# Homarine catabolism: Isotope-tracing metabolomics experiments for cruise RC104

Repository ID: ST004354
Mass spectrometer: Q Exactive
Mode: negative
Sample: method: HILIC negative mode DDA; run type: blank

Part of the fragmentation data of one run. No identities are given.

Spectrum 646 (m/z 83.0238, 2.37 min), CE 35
peak_list = [(83.024,100),(66.958,39)]

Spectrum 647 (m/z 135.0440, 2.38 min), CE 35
peak_list = [(135.044,100),(107.049,29),(93.033,16),(107.060,14),(119.094,14),(65.013,13),(80.964,13),(53.953,13),(70.949,11),(97.977,11)]

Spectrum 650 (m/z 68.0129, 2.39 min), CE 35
peak_list = [(68.013,100),(50.002,42),(65.997,3),(63.836,1)]

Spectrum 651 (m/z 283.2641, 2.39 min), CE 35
peak_list = [(283.264,100),(283.119,1)]

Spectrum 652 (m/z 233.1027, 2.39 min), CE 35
peak_list = [(83.049,100),(81.033,17),(145.050,7),(233.103,6),(127.039,4)]

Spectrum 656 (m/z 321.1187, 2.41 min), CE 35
peak_list = [(169.013,100),(245.067,79),(81.033,77),(97.028,26),(99.044,23),(125.023,15),(141.018,11),(143.034,9),(321.118,8),(73.028,6),(99.007,5),(254.906,5),(69.033,4),(302.016,4),(195.794,3),(86.920,3),(83.013,3),(69.002,3),(82.988,3),(125.090,3),(59.012,3)]

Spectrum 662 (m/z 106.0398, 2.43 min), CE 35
peak_list = [(106.040,100),(65.013,15),(64.018,12),(59.995,1),(79.029,1)]

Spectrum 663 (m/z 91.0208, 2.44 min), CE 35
peak_list = [(74.990,100),(91.021,49),(75.961,17),(50.002,16),(59.966,14),(64.018,3)]

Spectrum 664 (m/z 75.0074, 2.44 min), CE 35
peak_list = [(59.966,100),(75.007,75),(72.806,4),(55.079,3),(63.517,3)]

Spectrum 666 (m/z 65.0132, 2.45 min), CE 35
peak_list = [(65.013,100),(64.005,2),(64.969,1),(64.988,1)]

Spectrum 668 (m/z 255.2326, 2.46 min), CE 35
peak_list = [(255.233,100)]

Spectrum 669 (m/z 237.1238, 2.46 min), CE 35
peak_list = [(237.124,100),(193.134,7),(76.923,1),(150.128,1),(179.107,1),(222.262,1),(143.847,1),(73.876,1)]

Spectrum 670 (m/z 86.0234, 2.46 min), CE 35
peak_list = [(86.023,100),(71.806,9),(80.342,8),(70.331,8),(59.231,7),(62.741,7),(59.826,7)]

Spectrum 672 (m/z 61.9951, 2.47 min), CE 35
peak_list = [(61.987,100),(61.995,34),(60.992,1)]

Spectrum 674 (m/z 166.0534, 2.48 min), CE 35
peak_list = [(166.053,100),(79.956,51),(80.964,4)]

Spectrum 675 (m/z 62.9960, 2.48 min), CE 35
peak_list = [(62.996,100)]

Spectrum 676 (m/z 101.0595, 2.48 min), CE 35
peak_list = [(101.060,100),(56.995,9),(74.993,7),(60.992,5),(58.029,4),(61.987,3),(75.099,2),(56.951,2),(73.028,2)]

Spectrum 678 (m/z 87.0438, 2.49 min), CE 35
peak_list = [(87.044,100),(65.430,4),(82.158,4),(61.276,4),(63.282,3),(68.758,3),(69.267,3),(68.630,3),(52.944,3),(78.349,3),(53.660,3),(61.257,3),(62.659,3),(60.180,3)]

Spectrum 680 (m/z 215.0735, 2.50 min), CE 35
peak_list = [(215.074,100),(66.965,23),(149.115,12),(65.957,11),(147.100,8),(144.000,5),(144.008,5),(142.996,4),(93.053,3),(138.038,3),(92.049,2),(159.011,2),(171.102,2),(158.007,2),(139.042,1),(171.019,1),(85.028,1),(93.976,1),(172.004,1),(64.969,1),(114.935,1),(148.961,1)]

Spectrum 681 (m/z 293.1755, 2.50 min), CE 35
peak_list = [(221.154,100),(236.105,83),(220.146,44),(293.177,26),(71.013,9),(219.981,6),(192.115,5),(96.959,4),(61.987,3),(79.956,2),(75.066,2),(193.159,2),(99.008,2),(115.847,2),(195.003,2)]

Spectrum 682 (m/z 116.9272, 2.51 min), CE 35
peak_list = [(116.927,100),(99.925,21),(90.009,1),(73.028,1)]

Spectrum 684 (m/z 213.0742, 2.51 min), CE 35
peak_list = [(213.078,100),(64.969,20),(149.116,12),(63.961,9),(147.100,7),(142.004,5),(141.001,4),(93.053,3),(92.049,3),(136.043,3),(157.015,2),(137.046,2),(156.011,2),(148.112,1),(65.968,1),(66.965,1),(146.096,1)]

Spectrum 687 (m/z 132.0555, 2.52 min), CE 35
peak_list = [(91.029,100),(132.056,97),(67.029,73),(105.045,32),(81.045,20),(65.013,15),(64.018,6),(77.013,6),(93.000,5),(57.950,3),(58.983,3),(79.955,3)]

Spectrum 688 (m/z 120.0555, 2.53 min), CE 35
peak_list = [(120.056,100),(79.029,4),(61.987,2),(65.997,2),(65.013,2),(105.032,2),(68.997,2),(93.008,1),(63.056,1),(90.039,1),(99.937,1),(67.891,1),(53.007,1)]

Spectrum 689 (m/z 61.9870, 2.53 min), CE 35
peak_list = [(61.987,100),(61.995,40),(60.992,1)]

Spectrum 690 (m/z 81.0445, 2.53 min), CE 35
peak_list = [(81.045,100),(65.013,18),(64.018,4)]

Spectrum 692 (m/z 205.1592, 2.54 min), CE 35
peak_list = [(205.159,100),(56.995,8),(166.053,5),(59.984,2),(189.128,1),(72.968,1),(79.956,1)]

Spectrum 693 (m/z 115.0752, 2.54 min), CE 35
peak_list = [(115.075,100),(97.930,13),(73.039,9),(71.049,4),(71.013,4),(69.051,3),(88.934,2),(93.869,2),(91.895,2),(98.879,2)]

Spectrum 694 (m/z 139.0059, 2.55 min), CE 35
peak_list = [(96.959,100),(139.006,37),(115.919,8),(97.039,2),(79.956,2)]

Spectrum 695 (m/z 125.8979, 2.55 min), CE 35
peak_list = [(125.899,100),(66.009,3),(95.115,3),(65.968,3),(65.988,3)]

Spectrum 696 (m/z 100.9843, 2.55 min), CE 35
peak_list = [(56.995,100),(74.993,85),(60.992,60),(58.029,35),(56.993,22)]

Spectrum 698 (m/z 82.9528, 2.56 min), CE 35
peak_list = [(82.953,100),(66.958,5)]

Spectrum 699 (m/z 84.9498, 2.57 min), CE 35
peak_list = [(84.950,100),(68.955,5)]

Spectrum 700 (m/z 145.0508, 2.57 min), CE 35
peak_list = [(118.040,100),(145.051,38),(77.013,11),(100.925,8),(65.013,8),(75.022,6)]

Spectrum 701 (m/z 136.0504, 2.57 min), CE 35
peak_list = [(136.051,100),(65.997,53),(109.040,52),(65.013,45),(118.040,38),(106.040,34),(94.040,33),(63.961,32),(96.032,32),(95.024,29),(67.029,26),(111.046,22),(89.115,22),(65.072,19)]

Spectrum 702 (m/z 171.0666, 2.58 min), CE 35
peak_list = [(171.067,100),(107.049,54),(79.956,44),(96.959,36),(65.013,35),(144.056,35),(89.013,22),(105.045,21),(127.075,20),(129.045,12),(130.040,10),(83.049,8),(106.040,8),(127.112,6),(71.923,6),(80.964,5),(68.895,4),(63.088,4),(123.930,4),(109.064,4)]

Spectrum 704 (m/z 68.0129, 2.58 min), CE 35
peak_list = [(68.013,100),(50.002,40),(65.997,3),(66.492,2),(59.638,1)]

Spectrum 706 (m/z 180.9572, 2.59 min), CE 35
peak_list = [(74.993,100),(140.965,45),(158.975,16),(180.957,4),(78.958,3),(137.023,3),(109.028,2)]

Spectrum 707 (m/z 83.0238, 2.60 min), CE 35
peak_list = [(83.024,100),(66.958,30)]

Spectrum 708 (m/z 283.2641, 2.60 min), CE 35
peak_list = [(283.264,100)]
